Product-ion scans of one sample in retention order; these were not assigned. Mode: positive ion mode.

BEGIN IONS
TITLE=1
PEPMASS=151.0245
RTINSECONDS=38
66.0183 17
67.0213 3
68.0139 4
68.9818 100
69.9836 7
70.9789 7
82.0140 14
84.0117 2
86.9919 18
87.9953 4
88.9879 3
96.9889 11
97.9863 5
100.0201 2
104.9973 3
110.0080 47
111.0110 7
112.0048 7
128.0184 17
129.0220 4
146.0291 3
END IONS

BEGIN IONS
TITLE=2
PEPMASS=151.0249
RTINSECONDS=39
66.0190 29
67.0189 4
68.0154 4
68.9816 100
69.9828 11
70.9793 11
82.0123 19
83.0153 3
84.0121 3
86.9920 25
87.9965 2
88.9896 3
96.9886 12
100.0240 3
102.0278 1
105.0036 4
106.0033 1
107.0061 1
110.0090 43
111.0112 6
112.0048 4
128.0177 24
129.0160 4
129.0450 1
130.0190 3
146.0300 2
END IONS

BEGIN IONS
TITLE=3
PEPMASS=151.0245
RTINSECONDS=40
66.0181 31
67.0195 5
68.0178 5
68.9813 100
69.9818 14
70.9791 9
82.0130 18
83.0118 2
84.0097 3
86.9925 29
87.9899 1
88.9874 3
96.9875 12
97.9895 2
100.0248 2
105.0015 2
110.0087 47
111.0120 7
112.0057 5
128.0205 21
129.0225 3
130.0169 4
146.0181 1
END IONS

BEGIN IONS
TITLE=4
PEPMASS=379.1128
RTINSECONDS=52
136.9922 4
217.0676 100
218.0747 11
219.0926 4
317.0889 4
END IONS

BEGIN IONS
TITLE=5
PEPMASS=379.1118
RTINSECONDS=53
107.0804 5
151.0768 12
179.0695 10
185.0403 12
197.0812 6
198.0885 6
215.0970 5
217.0663 100
218.0692 9
235.0740 6
END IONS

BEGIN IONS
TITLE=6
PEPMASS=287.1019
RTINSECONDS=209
69.0333 15
77.0372 8
79.0570 3
83.0497 5
85.0329 7
97.0274 3
99.0440 5
103.0437 3
105.0338 100
106.0367 15
111.0431 4
129.0594 4
END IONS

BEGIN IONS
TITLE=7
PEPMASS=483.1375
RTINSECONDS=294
69.0275 6
79.0533 10
81.0673 5
85.0269 22
93.0671 6
97.0297 7
105.0335 73
107.0505 10
123.0475 6
127.0372 9
135.0425 35
135.1059 9
136.0712 6
145.0497 12
147.0436 10
163.0396 100
164.0445 6
181.0523 40
285.0724 9
301.0333 9
303.0885 6
END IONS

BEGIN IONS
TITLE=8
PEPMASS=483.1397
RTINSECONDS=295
77.0369 6
81.0373 5
85.0289 14
97.0293 9
105.0343 48
106.0403 9
107.0472 9
109.0315 5
123.0574 8
127.0471 7
133.0464 8
135.0431 18
145.0561 9
147.0491 14
153.0513 17
163.0394 100
164.0482 13
165.0475 6
181.0493 28
182.0549 5
285.0694 6
319.0488 6
445.2568 5
452.0540 5
END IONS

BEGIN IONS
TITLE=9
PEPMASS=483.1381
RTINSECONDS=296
79.0513 5
81.0317 4
85.0295 16
87.0424 4
91.0460 4
105.0337 54
106.0319 5
107.0485 12
107.0832 4
109.0260 6
123.0478 5
127.0397 6
135.0430 24
136.0560 4
145.0646 5
147.0404 9
153.0518 11
153.1425 5
163.0391 100
164.0399 16
165.0524 5
181.0504 40
182.0529 9
285.0693 9
286.0755 5
301.0327 6
303.0881 5
319.0381 6
END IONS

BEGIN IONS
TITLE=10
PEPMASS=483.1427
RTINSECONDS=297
69.0334 5
81.0345 4
85.0290 12
91.0397 7
97.0245 4
105.0328 56
107.0489 12
127.0377 6
135.0445 28
145.0458 14
147.0427 14
153.0517 13
163.0395 100
164.0423 9
165.0549 12
181.0502 33
182.0538 4
285.0755 6
291.0900 4
301.0353 3
303.0826 7
305.0816 4
319.0494 5
467.1460 4
END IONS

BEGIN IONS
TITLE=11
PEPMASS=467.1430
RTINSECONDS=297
85.0272 9
105.0340 15
119.0503 3
135.0432 3
137.0594 3
139.0298 3
163.0387 4
165.0533 13
303.0488 100
304.0529 40
305.0522 7
END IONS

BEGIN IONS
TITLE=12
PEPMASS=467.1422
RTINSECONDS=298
69.0347 7
81.0684 4
85.0278 3
91.0538 4
105.0316 24
106.0349 3
109.0668 5
119.0503 4
123.0431 4
137.0637 6
147.0436 4
163.0328 6
165.0539 18
274.1528 4
287.0859 3
303.0490 100
304.0526 53
305.0510 8
467.1416 4
END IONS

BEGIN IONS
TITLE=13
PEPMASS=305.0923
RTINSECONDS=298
77.0416 9
79.0524 8
81.0689 17
91.0535 17
105.0331 100
106.0380 8
106.0600 5
107.0472 6
109.0697 12
109.1028 5
110.0685 6
119.0540 12
137.0598 12
163.0399 6
165.0528 12
247.1334 6
END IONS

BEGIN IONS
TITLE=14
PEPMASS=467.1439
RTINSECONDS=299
77.0391 3
85.0290 3
86.1115 3
97.0274 4
99.0357 3
105.0337 22
119.0484 8
121.0349 3
123.0448 5
137.0631 4
147.0420 5
165.0537 21
287.0834 4
303.0501 100
304.0530 45
304.1648 4
305.0554 12
306.0760 3
END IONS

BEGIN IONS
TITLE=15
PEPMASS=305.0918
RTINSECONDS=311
67.0538 6
69.0345 7
77.0367 20
79.0533 30
81.0350 8
81.0677 32
91.0557 25
92.0582 5
94.0439 5
95.0507 5
105.0331 100
106.0374 12
107.0515 6
109.0631 34
119.0484 30
123.0442 15
137.0592 29
147.0425 6
165.0570 12
166.0574 5
303.0602 8
END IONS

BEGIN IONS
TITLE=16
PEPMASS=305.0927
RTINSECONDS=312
65.0395 4
69.0328 5
77.0377 6
79.0539 20
80.0593 3
81.0696 31
82.0338 4
82.0706 3
85.0383 3
91.0534 29
92.0570 5
95.0473 4
96.0457 3
105.0334 100
106.0368 8
109.0651 18
119.0475 20
123.0441 4
137.0616 13
137.1184 3
147.0438 5
165.0547 11
165.1005 3
166.0539 3
303.0521 6
END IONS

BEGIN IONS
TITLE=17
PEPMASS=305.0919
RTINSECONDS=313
69.0328 9
77.0380 10
78.0405 5
79.0590 7
81.0361 4
81.0694 23
82.0744 3
91.0551 23
92.0583 6
95.0488 6
101.0598 4
105.0331 100
106.0354 7
109.0640 24
110.0702 5
119.0495 15
121.0653 3
123.0450 3
137.0582 14
165.0516 9
183.1031 4
303.0478 6
END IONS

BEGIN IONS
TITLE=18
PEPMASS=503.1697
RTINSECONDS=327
147.0445 100
148.0497 6
163.0370 4
165.0541 11
177.0599 4
291.0866 9
309.0992 14
310.0911 6
311.1188 9
END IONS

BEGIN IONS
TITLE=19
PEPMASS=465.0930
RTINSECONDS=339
69.0272 3
85.0284 10
91.0382 6
97.0278 7
127.0390 4
145.0490 4
287.0553 11
288.0613 3
303.0509 100
304.0544 24
END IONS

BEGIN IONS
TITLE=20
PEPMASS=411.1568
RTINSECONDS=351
79.0550 6
83.0484 34
85.0256 3
91.0547 9
93.0690 20
101.0593 7
103.0541 46
104.0637 3
119.0498 5
121.0647 100
122.0677 12
131.0495 18
132.0518 4
149.0593 38
150.0632 6
END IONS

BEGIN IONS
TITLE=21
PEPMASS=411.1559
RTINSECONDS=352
65.0518 3
77.0384 9
79.0531 6
83.0487 38
84.0508 4
85.0300 3
91.0537 8
93.0696 23
101.0582 7
103.0541 55
105.0700 3
119.0450 4
121.0649 100
122.0728 9
127.0378 4
131.0485 27
132.0518 7
145.0556 4
149.0594 55
150.0664 7
231.1011 3
END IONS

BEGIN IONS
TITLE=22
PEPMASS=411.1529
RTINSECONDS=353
79.0553 9
83.0473 42
84.0546 5
91.0543 8
93.0709 36
94.0716 5
101.0573 14
103.0534 67
104.0610 3
107.0616 3
121.0642 100
122.0719 7
127.0375 3
131.0490 23
131.0939 4
132.0483 4
149.0591 51
150.0630 4
231.1025 6
249.1072 4
END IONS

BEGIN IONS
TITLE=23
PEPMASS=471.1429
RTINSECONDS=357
71.0490 28
75.0470 1
83.0472 2
85.0280 47
86.0287 1
97.0316 1
103.0391 1
111.0418 3
127.0365 2
129.0548 26
130.0582 2
135.0445 2
145.0271 1
147.0630 12
148.0644 1
163.0385 100
164.0417 14
177.0527 2
181.0540 2
189.9154 1
309.0972 3
325.0916 17
326.0880 2
327.0971 1
433.2459 1
471.1435 1
END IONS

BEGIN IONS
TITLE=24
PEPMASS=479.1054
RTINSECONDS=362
135.0420 1
163.0395 26
164.0402 3
181.0411 1
317.0656 100
318.0686 16
319.0665 2
325.0914 5
326.1042 1
END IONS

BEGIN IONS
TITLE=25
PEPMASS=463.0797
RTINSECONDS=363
287.0547 100
288.0611 12
303.0463 10
303.1024 5
463.0865 5
END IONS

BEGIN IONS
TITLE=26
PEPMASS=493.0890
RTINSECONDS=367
147.0446 43
147.1031 5
163.0342 7
165.0574 6
167.0674 6
185.0803 11
262.1656 7
287.0535 7
315.0441 8
317.0663 100
318.0684 28
333.0701 7
342.9924 6
END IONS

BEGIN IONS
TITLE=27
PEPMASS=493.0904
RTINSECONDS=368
121.0971 5
147.0430 53
148.0518 8
165.0517 5
185.0795 6
309.0873 7
315.0385 7
317.0667 100
318.0678 13
333.0558 12
END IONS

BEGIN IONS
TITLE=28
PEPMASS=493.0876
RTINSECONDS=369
147.0438 32
163.0391 6
309.0989 7
317.0648 100
317.2239 4
318.0658 18
318.1278 7
319.0700 4
333.0616 6
END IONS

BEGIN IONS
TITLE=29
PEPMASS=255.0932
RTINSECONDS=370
77.0413 3
79.0528 11
103.0560 5
105.0384 3
105.0706 58
106.0722 4
108.1038 3
121.1031 4
131.0486 3
132.0490 3
133.0652 100
134.0679 12
END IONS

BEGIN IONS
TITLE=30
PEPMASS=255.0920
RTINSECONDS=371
77.0369 4
79.0553 5
103.0544 6
105.0330 4
105.0698 65
105.1229 2
106.0746 3
118.0380 2
131.0485 3
133.0652 100
134.0668 10
END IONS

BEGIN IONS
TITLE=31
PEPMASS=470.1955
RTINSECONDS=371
71.0507 9
83.0425 5
85.0265 21
105.0694 9
109.0273 8
129.0545 14
133.0656 100
134.0683 13
151.0725 9
163.0388 46
164.0454 6
177.0550 6
255.1007 40
256.1069 12
267.0941 10
325.0990 8
END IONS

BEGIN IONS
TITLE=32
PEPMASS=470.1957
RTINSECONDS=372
71.0484 7
83.0524 7
85.0282 20
105.0374 6
105.0686 15
129.0528 7
133.0655 100
134.0668 14
151.0747 7
163.0377 51
181.0502 5
249.0744 6
255.0999 56
256.1024 8
267.0916 6
422.7493 5
END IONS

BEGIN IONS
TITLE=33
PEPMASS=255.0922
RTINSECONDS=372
77.0394 3
79.0550 8
91.0544 2
95.0467 1
103.0530 5
104.0620 1
105.0332 3
105.0704 54
106.0747 5
127.0811 1
131.0479 4
133.0651 100
134.0677 11
135.0695 1
239.0752 1
END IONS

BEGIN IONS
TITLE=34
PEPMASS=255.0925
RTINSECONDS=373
77.0381 4
77.0695 1
79.0546 11
103.0541 7
105.0325 2
105.0702 53
106.0754 4
118.0426 1
133.0648 100
134.0688 9
END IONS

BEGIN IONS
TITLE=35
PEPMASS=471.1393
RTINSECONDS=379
71.0449 8
85.0265 15
97.0293 6
105.0768 7
127.0394 3
129.0518 7
130.0519 3
133.0640 69
134.0661 10
147.0412 4
147.0926 4
163.0404 100
164.0456 12
181.0496 7
255.0998 26
256.1010 9
273.0960 5
309.1032 5
325.1021 8
END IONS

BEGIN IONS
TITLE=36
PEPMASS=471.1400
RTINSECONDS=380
85.0282 10
105.0706 10
129.0546 7
133.0649 44
145.0395 3
147.0525 4
157.1575 6
163.0402 100
164.0415 14
177.0558 5
229.0432 3
255.1028 14
256.1024 10
291.1673 3
309.0859 4
325.0935 8
326.1015 4
END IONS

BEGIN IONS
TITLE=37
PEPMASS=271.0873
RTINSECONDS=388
65.0379 3
77.0379 41
78.0449 6
79.0534 16
80.0720 2
81.0322 4
91.0552 45
92.0569 3
93.0695 82
94.0702 5
95.0479 3
99.0448 3
103.0545 81
104.0582 6
105.0344 44
105.0724 3
106.0366 3
121.0642 100
122.0702 9
131.0484 8
131.0871 3
149.0593 4
201.1559 4
END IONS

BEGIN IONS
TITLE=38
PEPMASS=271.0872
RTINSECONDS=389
55.0166 2
77.0379 33
78.0407 2
79.0549 21
81.0318 3
86.9684 2
91.0535 44
92.0582 3
93.0703 80
94.0737 9
95.0461 4
103.0538 100
104.0592 8
105.0335 43
106.0348 3
109.1055 2
121.0647 87
122.0681 11
123.0438 2
131.0491 4
149.0608 10
END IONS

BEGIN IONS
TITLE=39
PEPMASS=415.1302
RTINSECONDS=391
69.0341 2
77.0359 3
81.0331 2
91.0519 2
93.0704 6
99.0412 2
103.0577 3
105.0332 100
106.0354 7
107.0524 2
121.0684 5
127.0425 5
131.0481 51
132.0535 4
147.0499 2
149.0625 12
149.1479 2
150.0710 2
253.0901 7
275.0879 2
293.1017 4
END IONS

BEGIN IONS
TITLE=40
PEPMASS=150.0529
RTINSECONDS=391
65.0380 7
77.0384 100
78.0452 7
81.0323 3
91.0541 70
92.0600 6
93.0696 13
95.0471 6
103.0554 20
104.0597 3
105.0440 7
120.0532 2
121.0634 4
END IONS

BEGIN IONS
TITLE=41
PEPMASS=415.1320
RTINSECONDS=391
69.0362 2
77.0390 4
79.0521 4
93.0684 6
95.0492 2
99.0412 3
103.0544 3
105.0336 100
106.0379 12
107.0407 2
109.0288 2
121.0636 10
127.0354 4
131.0493 49
132.0513 9
149.0599 20
165.0527 2
173.0623 2
253.0869 8
254.0840 2
293.1098 3
294.1375 2
398.1389 2
END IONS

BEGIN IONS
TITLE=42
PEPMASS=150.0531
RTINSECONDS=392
65.0402 8
77.0383 100
78.0436 10
79.0548 6
81.0349 5
91.0539 66
91.1001 2
92.0569 4
93.0695 12
95.0506 3
96.0507 2
103.0541 16
104.0568 2
105.0443 7
106.0448 3
END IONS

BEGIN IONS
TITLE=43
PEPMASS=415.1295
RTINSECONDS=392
69.0321 2
77.0402 3
81.0383 3
85.0289 2
91.0521 1
93.0703 4
97.0298 2
103.0515 1
105.0334 100
106.0374 5
121.0651 7
127.0409 5
131.0497 38
132.0536 4
149.0598 11
150.0621 6
173.0582 2
253.0894 5
254.0941 2
293.1010 3
END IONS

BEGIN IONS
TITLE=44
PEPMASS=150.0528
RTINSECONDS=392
65.0397 2
77.0384 100
78.0447 9
79.0516 5
81.0302 2
91.0549 69
92.0574 8
93.0711 11
94.0721 3
95.0487 6
102.0464 3
103.0543 19
104.0896 2
105.0452 10
121.0636 5
END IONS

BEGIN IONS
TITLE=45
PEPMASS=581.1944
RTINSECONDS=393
79.0543 3
103.0542 5
105.0315 6
106.0375 2
121.0658 5
127.0409 4
131.0486 100
132.0511 8
133.0802 2
149.0614 33
150.0696 2
159.0521 2
173.0449 10
183.0744 3
191.0524 7
253.0860 27
254.0850 8
269.2468 6
293.1018 18
293.1934 2
294.1541 2
295.1134 2
311.0961 6
565.2045 3
END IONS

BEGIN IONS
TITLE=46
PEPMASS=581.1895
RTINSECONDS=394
93.0698 3
99.0457 2
105.0339 11
121.0696 8
127.0388 9
131.0494 100
132.0518 14
133.0793 2
145.0473 2
149.0594 29
150.0583 5
173.0510 8
174.0479 2
187.1244 2
191.0528 2
253.0857 28
254.0880 7
257.1908 2
293.1002 13
294.0930 4
311.1157 2
399.1255 2
END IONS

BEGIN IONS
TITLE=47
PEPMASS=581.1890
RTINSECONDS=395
93.0676 5
105.0340 5
121.0652 8
127.0433 5
131.0486 100
132.0508 14
149.0588 43
150.0575 4
151.0751 3
173.0488 8
191.0509 3
253.0868 33
254.0917 6
261.1005 3
293.1046 15
294.0981 4
311.1084 3
END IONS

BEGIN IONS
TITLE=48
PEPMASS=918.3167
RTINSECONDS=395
103.0503 5
131.0495 7
149.0604 25
253.0832 24
271.0958 100
272.0979 21
415.1423 7
416.1238 3
433.1531 48
433.2863 4
434.1505 14
435.1526 5
468.1869 62
469.1883 14
470.1899 4
630.2466 4
END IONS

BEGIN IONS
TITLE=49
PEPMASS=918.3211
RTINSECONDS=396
91.0621 3
131.0585 5
149.0599 15
175.1739 4
253.0840 24
255.0877 3
271.0969 100
272.0991 22
337.2101 4
409.1445 3
415.1470 9
433.1521 41
434.1579 14
468.1885 58
469.1915 15
END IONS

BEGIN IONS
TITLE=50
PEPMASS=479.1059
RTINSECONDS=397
85.0286 13
97.0290 8
109.0289 4
127.0375 5
145.0495 4
147.0557 5
317.0629 100
318.0686 24
319.0682 7
END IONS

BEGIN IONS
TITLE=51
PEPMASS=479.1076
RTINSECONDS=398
85.0285 13
87.0431 2
91.0383 2
97.0270 7
127.0377 7
128.0391 3
145.0516 4
147.0445 3
149.0585 2
223.0215 2
317.0652 100
317.2243 2
318.0636 15
343.0317 2
END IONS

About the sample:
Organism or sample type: Eremophila dichroantha
Mass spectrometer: micrOTOF-Q II
Run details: setting: southwestern temperate; material: leaf extract; phylogenetic clade: h
Title: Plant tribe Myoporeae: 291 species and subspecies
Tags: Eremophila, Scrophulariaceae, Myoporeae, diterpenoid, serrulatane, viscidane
